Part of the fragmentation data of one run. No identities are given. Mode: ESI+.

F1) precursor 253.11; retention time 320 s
{238.1165, 23} / {235.9334, 103} / {234.9483, 999} / {224.9591, 44} / {220.8965, 70} / {216.9651, 69} / {210.9914, 50} / {209.9116, 30} / {209.0752, 42} / {207.9622, 27} / {206.9562, 127} / {196.9862, 65} / {194.9588, 24} / {192.9792, 57} / {191.0158, 18} / {189.0101, 78} / {182.9842, 21} / {174.9863, 21} / {170.9390, 41} / {165.0702, 19} / {153.0572, 19} / {141.0325, 22}

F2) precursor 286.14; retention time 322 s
{271.1020, 63} / {268.9908, 999} / {268.0491, 713} / {258.0171, 137} / {254.1050, 43} / {250.9583, 61} / {250.1350, 42} / {243.9948, 56} / {242.9250, 31} / {242.0824, 72} / {241.0092, 27} / {240.0964, 103} / {230.0515, 30} / {225.8903, 46} / {216.0594, 48} / {213.9547, 117} / {213.0476, 28} / {212.0874, 28} / {198.0686, 29} / {196.9563, 44} / {181.1143, 57} / {133.0045, 30}

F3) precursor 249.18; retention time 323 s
{233.9185, 67} / {232.1402, 148} / {230.9138, 999} / {221.8803, 40} / {220.9492, 147} / {219.9305, 38} / {207.0735, 137} / {204.9395, 218} / {204.0401, 41} / {202.8770, 468} / {192.9017, 101} / {189.0287, 179} / {187.0634, 51} / {184.9106, 58} / {176.9591, 39} / {175.0074, 97} / {165.0080, 38} / {164.0093, 116} / {161.0209, 83} / {159.0610, 39} / {135.8750, 38} / {135.1542, 44}

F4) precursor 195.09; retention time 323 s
{178.0195, 33} / {176.9581, 999} / {166.9250, 441} / {165.9644, 51} / {164.8757, 28} / {162.8719, 72} / {152.9534, 772} / {151.9748, 198} / {150.9722, 52} / {149.0465, 281} / {139.0623, 165} / {137.9299, 442} / {134.8792, 102} / {133.0936, 61} / {127.0045, 41} / {125.0271, 308} / {124.0274, 177} / {121.1256, 40} / {98.9574, 41} / {98.0196, 148} / {96.9225, 27} / {88.9040, 51}

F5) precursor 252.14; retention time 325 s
{236.9771, 17} / {234.9146, 754} / {233.9616, 999} / {223.9997, 67} / {220.0372, 101} / {216.8915, 75} / {216.0355, 49} / {210.0711, 50} / {207.8810, 32} / {206.9837, 19} / {205.9752, 165} / {195.0072, 17} / {193.8532, 20} / {192.9670, 29} / {191.9791, 76} / {188.9992, 18} / {179.9604, 19} / {176.0041, 33} / {174.0212, 16} / {133.9954, 18} / {119.8635, 24} / {117.0509, 31}

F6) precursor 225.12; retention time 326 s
{210.0537, 47} / {207.9447, 64} / {206.9363, 962} / {197.0126, 150} / {193.0532, 77} / {188.9981, 68} / {182.9535, 131} / {181.9639, 77} / {181.0155, 999} / {180.0040, 73} / {178.8846, 273} / {168.9040, 37} / {168.1203, 72} / {166.8523, 48} / {164.8604, 100} / {163.0457, 88} / {160.9588, 26} / {153.0586, 178} / {152.0668, 57} / {149.0056, 28} / {138.9657, 62} / {125.0395, 27}

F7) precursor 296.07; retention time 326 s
{281.0685, 106} / {278.9910, 140} / {277.9786, 999} / {268.0652, 162} / {254.0327, 122} / {252.9881, 152} / {252.0575, 119} / {251.0191, 376} / {249.9785, 260} / {235.9012, 383} / {232.0074, 92} / {229.8990, 91} / {214.0920, 95} / {198.0169, 316} / {193.8763, 252} / {190.0008, 260} / {188.9491, 178} / {187.9248, 529} / {162.0466, 90} / {135.9091, 492} / {133.8406, 108} / {102.8710, 209}

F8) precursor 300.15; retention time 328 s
{283.0706, 146} / {281.9929, 502} / {257.0359, 131} / {239.8694, 459} / {238.9279, 483} / {235.9844, 172} / {234.0208, 144} / {232.9153, 153} / {217.9780, 145} / {216.9887, 160} / {201.9048, 385} / {200.9329, 427} / {199.8599, 112} / {198.0051, 387} / {196.8558, 368} / {195.9024, 110} / {193.9693, 424} / {192.9491, 164} / {191.9950, 683} / {190.9648, 684} / {139.9218, 999} / {138.9088, 292}

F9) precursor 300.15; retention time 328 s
{240.0748, 143} / {218.1624, 86} / {211.9570, 47} / {202.0470, 999} / {201.0407, 432} / {198.0630, 150} / {197.0562, 57} / {194.1226, 206} / {193.1151, 48} / {192.1072, 367} / {191.0995, 127} / {166.0911, 176} / {165.0844, 66} / {164.1130, 70} / {159.0301, 54} / {154.0802, 73} / {140.1006, 523} / {139.0930, 56} / {138.0849, 442} / {137.0781, 90} / {112.0689, 151} / {50.9058, 47}

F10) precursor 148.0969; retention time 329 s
{133.0065, 156} / {131.9980, 999} / {129.9613, 19} / {122.0621, 113} / {117.9419, 78} / {108.0372, 269} / {106.9930, 151} / {105.8474, 62} / {104.9323, 338} / {94.0053, 63} / {89.9600, 23} / {76.8736, 21} / {73.0333, 45}

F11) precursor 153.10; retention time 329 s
{136.0640, 48} / {134.9176, 999} / {124.9539, 710} / {123.0329, 46} / {121.0403, 13} / {116.9645, 20} / {110.9422, 127} / {108.9466, 247} / {107.0621, 361} / {94.9824, 170} / {92.9483, 197} / {83.8821, 163} / {81.0168, 91} / {78.9515, 19} / {69.0421, 72} / {56.9613, 49}

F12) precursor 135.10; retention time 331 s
{117.0833, 74} / {106.9573, 999} / {92.9744, 419} / {60.9167, 49}

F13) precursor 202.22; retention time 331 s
{186.9292, 77} / {186.0239, 42} / {185.0452, 50} / {184.0985, 376} / {173.9877, 297} / {173.0876, 23} / {169.9029, 56} / {159.9153, 203} / {158.9806, 48} / {158.0156, 17} / {156.8958, 16} / {156.0183, 41} / {154.9867, 17} / {153.8142, 25} / {146.0524, 166} / {141.9659, 999} / {138.9704, 43} / {138.1395, 24} / {118.9266, 19} / {118.0132, 22} / {90.0975, 14} / {85.9851, 17}

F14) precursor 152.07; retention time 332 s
{135.0246, 998} / {133.9554, 999} / {123.8552, 966} / {123.0000, 28} / {121.9571, 676} / {119.8728, 92} / {114.1261, 50} / {109.9186, 386} / {108.9150, 108} / {108.1222, 80} / {106.9050, 161} / {93.9054, 195} / {92.0315, 163} / {71.0000, 39}

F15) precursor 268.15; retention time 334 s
{252.8992, 24} / {250.9576, 991} / {249.9860, 999} / {239.9975, 82} / {239.1520, 26} / {236.0428, 105} / {232.9323, 247} / {232.0371, 87} / {227.1254, 41} / {225.9896, 51} / {224.0015, 87} / {222.9905, 60} / {221.9933, 125} / {212.0443, 33} / {209.0170, 43} / {207.9744, 85} / {206.0610, 30} / {204.0683, 25} / {191.0826, 36} / {177.9908, 28} / {168.8931, 29} / {116.0481, 32}

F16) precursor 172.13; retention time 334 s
{157.8333, 13} / {155.0459, 468} / {153.9371, 909} / {144.0205, 348} / {142.8785, 42} / {141.8907, 86} / {139.8848, 999} / {136.0714, 68} / {129.9943, 336} / {127.9389, 412} / {125.9523, 177} / {125.0403, 83} / {124.1025, 113} / {119.0294, 44} / {115.9441, 35} / {112.8901, 45} / {111.8766, 55} / {97.9167, 13} / {88.9800, 75} / {85.0159, 82} / {73.0431, 31}

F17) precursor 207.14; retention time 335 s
{191.9212, 237} / {189.9805, 16} / {188.9611, 624} / {178.9857, 108} / {174.9360, 127} / {171.0737, 18} / {164.9931, 57} / {163.0236, 52} / {161.9552, 20} / {160.9512, 129} / {150.9829, 103} / {148.9467, 39} / {146.8799, 88} / {144.9445, 23} / {136.9133, 20} / {133.0283, 48} / {130.9290, 999} / {120.0038, 19} / {118.9651, 19} / {116.9233, 142} / {72.8882, 430} / {71.9356, 16}

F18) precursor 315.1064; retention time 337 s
{301.1358, 25} / {299.0779, 48} / {298.0185, 344} / {287.9976, 38} / {280.0919, 47} / {270.1490, 76} / {255.9507, 40} / {251.9909, 45} / {250.0013, 999} / {249.0157, 161} / {235.1131, 27} / {218.8793, 423} / {217.8731, 233} / {160.8831, 317} / {159.9624, 380} / {158.0345, 31} / {156.9969, 520} / {155.9006, 397} / {112.9147, 91} / {111.8814, 124} / {97.0872, 31} / {95.9537, 53}

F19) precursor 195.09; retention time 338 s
{179.9611, 53} / {178.0414, 53} / {176.9240, 999} / {166.9626, 148} / {164.9450, 207} / {162.8376, 27} / {153.0415, 163} / {151.0682, 32} / {148.8942, 385} / {138.9682, 33} / {137.8745, 412} / {137.0308, 21} / {135.9889, 21} / {134.9519, 98} / {132.9540, 95} / {131.0532, 51} / {122.8667, 29} / {110.0505, 23} / {109.0358, 28} / {106.9504, 43} / {91.0659, 24} / {88.9483, 45}

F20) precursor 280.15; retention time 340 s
{262.9360, 239} / {262.0256, 919} / {252.0003, 154} / {251.0893, 165} / {248.0333, 86} / {244.0290, 57} / {238.0105, 116} / {236.2315, 36} / {234.9468, 85} / {233.9518, 176} / {222.0280, 95} / {219.9670, 103} / {208.1143, 52} / {205.8900, 38} / {201.9734, 30} / {193.8162, 29} / {192.9454, 174} / {191.9817, 31} / {191.0708, 50} / {164.9257, 999} / {127.9574, 379} / {87.9931, 58}

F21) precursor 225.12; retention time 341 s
{208.1320, 32} / {206.9246, 628} / {196.9803, 110} / {195.0102, 20} / {193.1041, 36} / {188.9937, 60} / {182.9751, 50} / {182.0377, 14} / {180.9289, 999} / {178.9602, 122} / {168.9655, 45} / {167.1083, 18} / {165.9324, 21} / {164.9089, 61} / {162.9557, 62} / {161.0390, 26} / {151.9349, 18} / {150.9665, 21} / {146.9828, 20} / {139.0877, 14} / {122.9399, 23} / {97.0418, 23}

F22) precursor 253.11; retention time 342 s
{210.0910, 328} / {208.0766, 84} / {207.0653, 999} / {189.1274, 55} / {189.0926, 42} / {180.0813, 59} / {177.0547, 145} / {159.0439, 608} / {154.8309, 31} / {137.0962, 40} / {137.0603, 44} / {111.0816, 36} / {82.9671, 33} / {75.0763, 32} / {62.0911, 34}

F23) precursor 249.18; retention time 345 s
{233.9664, 223} / {230.9610, 999} / {221.0150, 216} / {218.9960, 35} / {216.9872, 51} / {213.0195, 75} / {207.0102, 91} / {206.0825, 31} / {205.0436, 68} / {203.8521, 32} / {202.9739, 312} / {201.2254, 41} / {193.0882, 55} / {188.9991, 145} / {187.0920, 30} / {185.0864, 67} / {179.0033, 37} / {177.0310, 59} / {174.9672, 44} / {163.8727, 29} / {160.9741, 74} / {156.9737, 33}

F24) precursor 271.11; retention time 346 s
{255.3099, 20} / {236.0704, 26} / {210.0913, 559} / {208.0769, 32} / {194.8689, 18} / {182.0962, 246} / {181.0896, 36} / {180.0805, 999} / {152.0663, 17} / {150.0376, 17} / {132.0786, 15} / {93.1262, 20} / {76.0410, 18}

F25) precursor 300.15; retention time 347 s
{284.9848, 66} / {282.9771, 84} / {281.9990, 999} / {272.0458, 171} / {268.0839, 100} / {264.0930, 53} / {257.8922, 54} / {256.9393, 50} / {256.1171, 133} / {254.0844, 119} / {243.9570, 63} / {242.0201, 45} / {241.1213, 53} / {240.0113, 99} / {237.9994, 63} / {234.1348, 68} / {228.0862, 44} / {215.0575, 57} / {210.8950, 113} / {199.9675, 47} / {186.0721, 57} / {172.9869, 45}

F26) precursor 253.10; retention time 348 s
{235.9457, 999} / {234.9539, 917} / {224.9422, 41} / {220.9652, 44} / {217.0283, 86} / {210.9675, 36} / {209.9814, 515} / {208.9341, 28} / {208.0161, 19} / {207.0512, 98} / {196.9896, 67} / {193.0016, 39} / {191.0248, 17} / {188.9161, 42} / {179.0104, 23} / {177.0816, 62} / {174.9263, 28} / {171.0364, 27} / {166.9601, 30} / {164.8633, 18} / {118.9219, 24} / {116.9784, 19}

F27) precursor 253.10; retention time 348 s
{236.0704, 23} / {210.0914, 516} / {208.0761, 22} / {207.0652, 14} / {182.0964, 322} / {181.0886, 56} / {180.0807, 999}

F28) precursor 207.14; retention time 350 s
{191.9680, 64} / {190.1192, 31} / {188.9312, 999} / {179.0218, 231} / {174.8899, 118} / {164.9891, 113} / {163.9278, 60} / {162.8737, 54} / {160.9436, 230} / {150.8837, 156} / {148.9413, 95} / {147.0194, 135} / {145.0749, 122} / {136.9778, 52} / {134.9705, 186} / {133.8822, 115} / {132.9531, 269} / {130.9934, 221} / {122.9848, 47} / {116.8529, 320} / {72.9222, 114} / {72.0972, 37}

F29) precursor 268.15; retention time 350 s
{253.0943, 18} / {250.9072, 541} / {249.9950, 999} / {240.0638, 51} / {239.1219, 67} / {238.1526, 21} / {235.9355, 123} / {233.0219, 82} / {232.0870, 46} / {226.0375, 37} / {225.0167, 77} / {224.0034, 106} / {223.0254, 19} / {222.0692, 83} / {207.9900, 177} / {206.2029, 19} / {203.9647, 19} / {196.0385, 23} / {194.0329, 17} / {181.9551, 15} / {165.9365, 15} / {115.9861, 39}

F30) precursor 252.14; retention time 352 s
{234.8876, 999} / {234.1091, 917} / {223.9545, 66} / {221.1203, 31} / {220.0275, 153} / {216.0135, 51} / {210.0120, 50} / {208.0182, 27} / {206.9556, 84} / {205.9763, 96} / {203.0871, 32} / {193.9081, 83} / {192.9779, 27} / {191.9660, 47} / {188.8380, 172} / {175.9450, 158} / {174.9905, 53} / {158.9636, 33} / {136.0505, 32} / {134.9789, 38} / {118.0322, 165} / {116.9328, 179}

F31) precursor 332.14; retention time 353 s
{314.9853, 175} / {314.0266, 999} / {304.1610, 86} / {301.1959, 105} / {296.0320, 69} / {289.9859, 105} / {289.0399, 73} / {288.0888, 68} / {286.0545, 332} / {274.0898, 193} / {272.0141, 187} / {270.9355, 90} / {270.0428, 124} / {268.1366, 54} / {262.0846, 60} / {260.1510, 231} / {259.0175, 69} / {257.0459, 147} / {246.0990, 74} / {232.1273, 124} / {231.0019, 76} / {229.8581, 63}

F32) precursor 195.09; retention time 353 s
{180.0133, 42} / {177.9704, 62} / {176.8871, 999} / {166.9523, 179} / {164.9177, 79} / {163.0318, 70} / {158.8805, 38} / {152.9540, 177} / {152.0000, 34} / {151.1091, 189} / {148.9149, 623} / {144.0310, 10} / {139.0226, 53} / {137.8983, 852} / {137.0103, 37} / {135.1034, 108} / {125.0897, 23} / {123.9565, 21} / {117.1384, 14} / {89.0540, 77} / {81.0537, 22}

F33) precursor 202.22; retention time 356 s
{186.8868, 31} / {185.9970, 12} / {183.8443, 257} / {181.9403, 19} / {173.9770, 139} / {173.1934, 26} / {169.9737, 14} / {159.9044, 60} / {157.9740, 86} / {155.9291, 39} / {145.9886, 59} / {141.9810, 999} / {129.0221, 18} / {102.0441, 27} / {89.8765, 619} / {87.9126, 20} / {85.9576, 41} / {71.0179, 77} / {69.9307, 38}

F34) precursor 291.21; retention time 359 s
{273.9799, 22} / {273.0135, 140} / {264.0236, 15} / {262.9914, 26} / {260.0431, 726} / {258.9897, 20} / {254.9600, 19} / {248.9211, 35} / {248.0175, 999} / {247.0864, 44} / {244.9725, 60} / {243.1008, 55} / {232.9815, 56} / {231.0727, 24} / {229.0892, 11} / {226.9317, 18} / {217.9743, 10} / {217.0526, 21} / {177.0699, 36} / {165.0164, 12} / {151.0169, 31} / {121.9422, 11}

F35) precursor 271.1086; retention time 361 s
{255.9079, 22} / {253.9234, 283} / {252.9440, 999} / {243.1173, 145} / {239.9753, 34} / {238.9895, 52} / {235.9687, 47} / {234.9478, 56} / {228.0087, 29} / {226.9794, 31} / {225.9911, 20} / {224.9690, 152} / {214.9881, 24} / {213.9239, 67} / {213.0342, 65} / {211.1324, 45} / {210.0198, 54} / {207.0657, 32} / {198.9753, 27} / {197.0269, 64} / {186.0578, 37} / {157.9806, 47}

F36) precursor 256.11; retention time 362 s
{238.9574, 999} / {238.0292, 205} / {228.0205, 17} / {224.0445, 13} / {220.9538, 22} / {219.9654, 10} / {211.9857, 472} / {209.8853, 12} / {202.9751, 23}

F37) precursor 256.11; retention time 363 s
{212.1037, 519} / {210.0863, 20} / {195.0996, 42} / {184.1086, 273} / {183.0980, 21} / {182.0933, 999} / {181.0869, 112} / {164.9287, 15} / {136.0641, 17} / {52.9915, 17} / {52.9895, 13}

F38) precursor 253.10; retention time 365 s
{238.1124, 18} / {235.9421, 999} / {234.9896, 593} / {224.9528, 20} / {221.0072, 20} / {216.9538, 50} / {210.9089, 23} / {209.9714, 588} / {208.9925, 23} / {207.9315, 29} / {206.9366, 66} / {204.9776, 38} / {197.0660, 39} / {194.9524, 12} / {193.0379, 33} / {188.9651, 43} / {178.9779, 13} / {177.0370, 45} / {175.1163, 18} / {170.9456, 17} / {158.9429, 12} / {138.9956, 13}

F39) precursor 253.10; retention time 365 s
{210.0911, 644} / {208.0758, 140} / {182.0962, 348} / {181.0879, 31} / {180.0805, 999} / {171.1134, 27} / {135.0808, 31} / {133.1018, 37} / {68.1023, 26}

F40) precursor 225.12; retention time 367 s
{220.8085, 26} / {210.0248, 32} / {208.0450, 46} / {206.9659, 999} / {196.9813, 120} / {192.9496, 60} / {189.1184, 32} / {183.0564, 131} / {181.9813, 571} / {181.0182, 354} / {179.0149, 349} / {168.8464, 124} / {167.0566, 23} / {166.0668, 22} / {164.8525, 61} / {161.0516, 35} / {155.0222, 51} / {150.8913, 57} / {148.8921, 19} / {137.0267, 19} / {124.9981, 52} / {111.0047, 50}

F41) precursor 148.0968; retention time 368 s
{132.9451, 69} / {131.8978, 137} / {121.9087, 153} / {108.9020, 312} / {107.9437, 999} / {107.0487, 750} / {105.0366, 58} / {91.0443, 73}

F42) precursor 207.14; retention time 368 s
{191.9564, 120} / {189.8681, 95} / {188.9673, 999} / {179.0798, 231} / {174.9048, 322} / {171.1241, 55} / {164.9243, 289} / {164.0605, 66} / {163.0241, 72} / {161.0630, 547} / {151.0205, 241} / {148.8816, 128} / {146.9187, 332} / {144.9933, 84} / {136.9760, 71} / {132.9560, 156} / {131.0335, 80} / {123.0924, 71} / {119.0561, 68} / {117.0769, 91} / {106.9735, 78} / {88.9129, 111}

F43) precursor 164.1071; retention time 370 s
{146.9070, 999} / {137.0815, 275} / {132.8695, 55} / {129.9083, 13} / {122.9154, 732} / {122.0946, 33} / {120.9716, 19} / {119.8514, 336} / {118.9585, 692} / {108.9674, 42} / {107.9803, 45} / {107.0332, 26} / {105.9631, 20} / {104.9191, 648} / {93.9528, 80} / {92.9136, 175} / {91.9291, 40} / {91.0269, 44} / {72.9913, 53}

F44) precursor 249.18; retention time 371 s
{234.1304, 37} / {231.0090, 999} / {221.0469, 298} / {218.9322, 32} / {217.0925, 32} / {215.0767, 30} / {212.9990, 109} / {206.8388, 171} / {205.0121, 70} / {203.0594, 166} / {192.9017, 52} / {191.8170, 22} / {189.0220, 90} / {185.0942, 78} / {178.9843, 56} / {177.1298, 39} / {175.0619, 125} / {168.0534, 40} / {161.0389, 82} / {159.8132, 27} / {157.0489, 21} / {125.1082, 19}

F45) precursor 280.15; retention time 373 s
{262.8525, 346} / {262.0276, 999} / {252.0490, 228} / {251.0779, 566} / {249.9604, 141} / {249.0478, 62} / {247.9861, 131} / {243.8604, 108} / {238.0710, 145} / {236.9576, 101} / {236.0205, 236} / {235.0012, 97} / {234.0055, 503} / {232.0235, 58} / {222.0165, 64} / {216.0807, 113} / {210.2676, 61} / {208.0032, 76} / {202.0881, 60} / {196.1227, 90} / {194.9499, 62} / {190.9762, 57}

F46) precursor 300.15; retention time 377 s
{285.0609, 367} / {284.1089, 45} / {282.9825, 251} / {282.0767, 999} / {272.9319, 47} / {272.0301, 210} / {265.0251, 138} / {257.9508, 141} / {256.0267, 150} / {255.0029, 74} / {254.0430, 205} / {252.0636, 49} / {244.2027, 84} / {242.0004, 57} / {239.9538, 67} / {238.0195, 125} / {236.0158, 47} / {230.0966, 45} / {222.1622, 47} / {219.9484, 116} / {211.9939, 61} / {174.1701, 77}

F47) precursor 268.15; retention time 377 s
{250.9114, 830} / {250.0413, 617} / {240.1485, 66} / {235.9694, 145} / {233.0306, 90} / {232.1396, 74} / {225.9891, 297} / {224.9984, 107} / {222.0618, 175} / {212.0399, 106} / {190.0135, 999} / {188.9770, 641} / {187.9501, 125} / {164.9609, 76} / {163.9483, 316} / {162.9307, 152} / {161.9618, 99} / {117.9707, 227} / {116.9562, 497} / {115.9700, 296} / {98.9124, 132} / {97.9416, 117}

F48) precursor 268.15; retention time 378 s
{226.1647, 224} / {219.0635, 221} / {190.1213, 999} / {189.1156, 387} / {181.1414, 85} / {166.9157, 98} / {164.1057, 400} / {163.1038, 109} / {162.1282, 219} / {159.9903, 93} / {118.1162, 218} / {117.1079, 158} / {116.1067, 530} / {114.0628, 95} / {99.0991, 159} / {82.9624, 91} / {61.0887, 91} / {58.0246, 106}

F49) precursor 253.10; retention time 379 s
{238.0256, 13} / {235.8950, 189} / {234.9948, 412} / {224.9200, 33} / {221.0554, 25} / {217.0193, 92} / {211.0895, 16} / {209.9661, 999} / {209.0580, 20} / {207.9921, 135} / {207.0130, 81} / {196.9120, 49} / {192.9784, 25} / {188.9107, 44} / {180.9229, 12} / {178.9817, 19} / {177.0358, 31} / {175.0982, 25} / {170.8693, 20} / {164.9299, 11} / {163.0687, 12} / {146.9976, 14}

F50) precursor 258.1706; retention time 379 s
{242.9526, 289} / {241.9945, 624} / {231.9769, 112} / {228.0928, 45} / {224.9217, 127} / {224.0623, 24} / {217.9678, 214} / {215.8985, 27} / {214.0249, 92} / {203.8350, 25} / {200.9339, 50} / {199.9626, 76} / {182.9257, 999} / {181.0950, 25} / {173.9156, 26} / {164.9396, 41} / {156.8892, 307} / {154.8655, 45} / {141.0618, 41} / {115.8979, 629} / {97.9473, 131} / {86.0204, 53}

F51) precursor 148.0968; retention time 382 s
{132.9005, 473} / {131.9781, 55} / {121.9732, 55} / {120.0378, 21} / {108.0356, 21} / {106.9221, 999} / {93.9367, 16} / {78.9400, 286}

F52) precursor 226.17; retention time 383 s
{210.9573, 41} / {208.8593, 41} / {207.9952, 477} / {197.9765, 97} / {194.0478, 67} / {190.1364, 32} / {183.9939, 308} / {182.1413, 29} / {179.9618, 182} / {169.9536, 999} / {168.0289, 61} / {162.0495, 15} / {155.9913, 19} / {154.0733, 14} / {149.9455, 22} / {146.8663, 15} / {145.0547, 15} / {141.9950, 62} / {135.9623, 15} / {132.9386, 42} / {126.1201, 25} / {123.9721, 19}

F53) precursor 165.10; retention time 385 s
{147.8163, 36} / {146.9283, 999} / {137.0657, 200} / {130.1332, 16} / {123.8926, 13} / {122.8645, 417} / {120.9981, 41} / {119.9012, 41} / {119.0590, 299} / {108.9832, 22} / {104.9305, 393} / {102.9613, 17} / {97.0542, 10} / {93.9495, 20} / {92.9443, 152} / {92.0068, 35} / {91.0488, 33} / {80.9447, 10}

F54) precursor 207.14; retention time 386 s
{191.8874, 133} / {189.8419, 108} / {189.0129, 999} / {178.9770, 298} / {176.9773, 176} / {174.9616, 106} / {170.9155, 97} / {164.9165, 381} / {162.8538, 70} / {160.9054, 704} / {150.9257, 934} / {148.9014, 94} / {146.9502, 169} / {144.9841, 299} / {136.9180, 129} / {133.8572, 48} / {132.8380, 648} / {130.8941, 65} / {120.9621, 45} / {118.8954, 135} / {116.8934, 68} / {88.8683, 280}

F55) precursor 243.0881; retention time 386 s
{229.2416, 33} / {227.0185, 306} / {226.0092, 336} / {217.1730, 55} / {215.8986, 254} / {202.0550, 189} / {200.9346, 525} / {199.9495, 91} / {198.9049, 645} / {198.0161, 210} / {194.1304, 13} / {173.8295, 20} / {172.9746, 999} / {171.9541, 230} / {171.1077, 43} / {158.8313, 18} / {158.0748, 20} / {155.8663, 11} / {146.0483, 12} / {141.8629, 13} / {135.0899, 20} / {132.0356, 21}

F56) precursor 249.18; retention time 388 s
{233.9546, 150} / {231.9367, 160} / {230.9398, 999} / {220.9949, 223} / {219.0521, 97} / {218.1124, 32} / {216.9899, 38} / {213.0475, 67} / {206.9577, 181} / {206.0064, 34} / {205.0383, 33} / {203.0601, 146} / {193.8985, 32} / {192.9888, 35} / {190.0086, 34} / {188.9083, 159} / {184.9214, 58} / {174.8939, 68} / {172.9600, 49} / {165.0656, 36} / {157.0730, 34} / {148.9772, 57}

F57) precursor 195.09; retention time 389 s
{180.0706, 143} / {177.0236, 977} / {167.0508, 432} / {165.1892, 67} / {162.8981, 743} / {153.0572, 233} / {151.9454, 84} / {151.1029, 83} / {150.0266, 64} / {149.0487, 332} / {139.0101, 39} / {137.9409, 999} / {134.9783, 130} / {133.0108, 106} / {132.1149, 25} / {124.9015, 60} / {120.9235, 94} / {113.0914, 36} / {110.0937, 37} / {107.0496, 27} / {88.9732, 221} / {69.0525, 62}

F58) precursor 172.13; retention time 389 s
{157.0856, 51} / {154.9889, 404} / {154.0543, 999} / {143.9695, 185} / {143.1667, 21} / {139.8672, 964} / {136.9502, 39} / {130.0691, 45} / {127.9376, 357} / {126.1206, 37} / {125.0000, 16} / {124.1055, 313} / {116.0103, 83} / {111.1354, 49} / {107.8787, 25} / {95.8823, 112} / {93.8919, 35} / {93.0296, 56} / {89.9300, 457} / {88.9724, 352} / {72.8793, 37} / {71.8888, 151}

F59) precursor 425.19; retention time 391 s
{407.0786, 824} / {397.1514, 75} / {389.1089, 220} / {381.1850, 32} / {379.0922, 141} / {377.0460, 999} / {371.3206, 60} / {365.1564, 40} / {357.2122, 36} / {350.0597, 30} / {341.0726, 101} / {335.1077, 94} / {325.1944, 23} / {317.0491, 54} / {300.3677, 32} / {272.8917, 29} / {238.0418, 25} / {126.0407, 340}

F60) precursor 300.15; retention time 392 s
{284.9933, 106} / {283.0460, 141} / {281.9416, 931} / {272.0636, 160} / {264.8522, 53} / {264.0245, 40} / {258.1568, 46} / {256.1164, 130} / {253.9194, 251} / {243.1603, 41} / {242.1057, 260} / {240.9909, 44} / {240.0215, 108} / {239.0661, 153} / {233.8206, 58} / {227.2110, 52} / {226.1805, 101} / {221.1630, 308} / {212.9799, 43} / {210.9218, 91} / {178.0443, 194} / {120.9208, 999}

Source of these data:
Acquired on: LTQ Orbitrap XL
Preparation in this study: LC-HRMS/MS on LTQ Orbitrap XL, positive electrospray ionization mode.
Study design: Non-target screening of polar organic contaminants in Swiss wastewater effluent using high resolution MS/MS.
Run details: method: positive mode, LTQ Orbitrap XL; material: wastewater effluent
Project: Characterising Swiss Wastewater with HR-MS/MS 2014
